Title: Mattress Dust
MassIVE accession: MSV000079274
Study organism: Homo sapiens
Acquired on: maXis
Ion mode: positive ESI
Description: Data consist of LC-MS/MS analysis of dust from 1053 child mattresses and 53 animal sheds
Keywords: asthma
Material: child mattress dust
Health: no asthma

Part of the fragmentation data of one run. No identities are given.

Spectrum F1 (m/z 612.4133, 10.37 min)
<mz_array>147.1011 177.1127 359.2008 529.3999 549.3286 612.4132</mz_array>
<intensity_array>0.054 0.061 0.057 0.055 0.070 1.000</intensity_array>

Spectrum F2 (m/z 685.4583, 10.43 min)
<mz_array>133.0837 147.1021 151.0847 175.1339 177.1114 347.2050 391.2284 593.3616 683.4402 685.4581</mz_array>
<intensity_array>0.044 0.047 0.057 0.056 0.043 0.075 0.049 0.047 0.120 1.000</intensity_array>

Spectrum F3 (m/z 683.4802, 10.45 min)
<mz_array>129.0919 133.0865 158.0921 161.1143 177.1113 199.0908 213.1085 213.2191 303.1721 347.2036 373.2082 377.2205 391.2245 413.2835 491.2857 639.3854 681.4080</mz_array>
<intensity_array>0.395 0.853 0.498 0.410 0.775 0.561 0.387 0.505 1.000 0.435 0.609 0.465 0.517 0.494 0.469 0.454 0.398</intensity_array>

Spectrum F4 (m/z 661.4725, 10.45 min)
<mz_array>133.0861 147.1017 177.1120 191.1263 257.2494 271.2029 333.1862 347.2031 359.1944 485.3517</mz_array>
<intensity_array>1.000 0.414 0.423 0.467 0.366 0.312 0.351 0.803 0.423 0.393</intensity_array>

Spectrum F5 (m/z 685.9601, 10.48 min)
<mz_array>133.0849 151.0839 177.1105 191.1261 257.2393 286.2081 289.1628 303.1723 391.2292 449.2711 491.2861 639.3824 684.1094 684.4381 685.9606</mz_array>
<intensity_array>0.106 0.102 0.066 0.087 0.061 0.125 0.071 0.070 0.117 0.087 0.075 0.062 0.163 0.180 1.000</intensity_array>

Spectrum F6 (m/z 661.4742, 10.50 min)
<mz_array>129.0923 133.0882 147.1009 191.1250 264.7024 317.1874 333.1787 347.1984 361.2179 391.2308 447.2498 661.4823</mz_array>
<intensity_array>0.102 0.235 0.107 0.148 0.107 0.153 0.132 0.199 0.138 0.103 0.112 1.000</intensity_array>

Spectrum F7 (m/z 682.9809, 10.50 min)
<mz_array>129.0854 133.0875 147.1012 161.1165 177.1146 191.1273 235.1599 271.2618 303.1745 317.1910 329.3022 333.1884 403.2299 447.2490 475.2819 625.3719</mz_array>
<intensity_array>0.383 1.000 0.400 0.536 0.529 0.458 0.620 0.532 0.647 0.559 0.359 0.356 0.498 0.403 0.464 0.369</intensity_array>

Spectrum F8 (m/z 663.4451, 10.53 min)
<mz_array>101.0631 133.0859 169.1978 177.1098 257.2442 271.2616 640.4086 661.4894 663.4459</mz_array>
<intensity_array>0.055 0.124 0.038 0.058 0.039 0.049 0.072 0.117 1.000</intensity_array>

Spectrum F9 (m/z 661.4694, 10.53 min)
<mz_array>133.0871 147.0986 169.1952 175.1303 177.1100 271.2606 317.1866 621.3904 659.4308</mz_array>
<intensity_array>0.833 0.635 0.481 0.485 1.000 0.657 0.696 0.485 0.781</intensity_array>

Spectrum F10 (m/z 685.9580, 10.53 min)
<mz_array>103.0772 133.0863 177.1077 191.1250 199.0915 317.1868 345.1877 361.2188 683.4282 684.1122 684.4387 685.9607</mz_array>
<intensity_array>0.048 0.136 0.075 0.088 0.066 0.064 0.057 0.047 0.048 0.137 0.092 1.000</intensity_array>

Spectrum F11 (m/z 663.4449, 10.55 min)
<mz_array>133.0865 147.1004 169.1991 213.1097 271.2624 303.1833 359.2032 361.2205 661.4843 663.4465</mz_array>
<intensity_array>0.073 0.042 0.034 0.035 0.038 0.042 0.037 0.033 0.041 1.000</intensity_array>

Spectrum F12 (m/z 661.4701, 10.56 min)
<mz_array>117.0919 133.0878 159.0957 169.1929 175.1362 177.1114 183.2095 213.1060 271.2651 333.1883 391.2206 399.2668 403.2333 447.2555 590.8888 651.3884 659.4205 659.7690</mz_array>
<intensity_array>0.559 0.573 0.342 1.000 0.409 0.418 0.327 0.509 0.415 0.365 0.383 0.348 0.377 0.374 0.333 0.313 0.909 0.482</intensity_array>
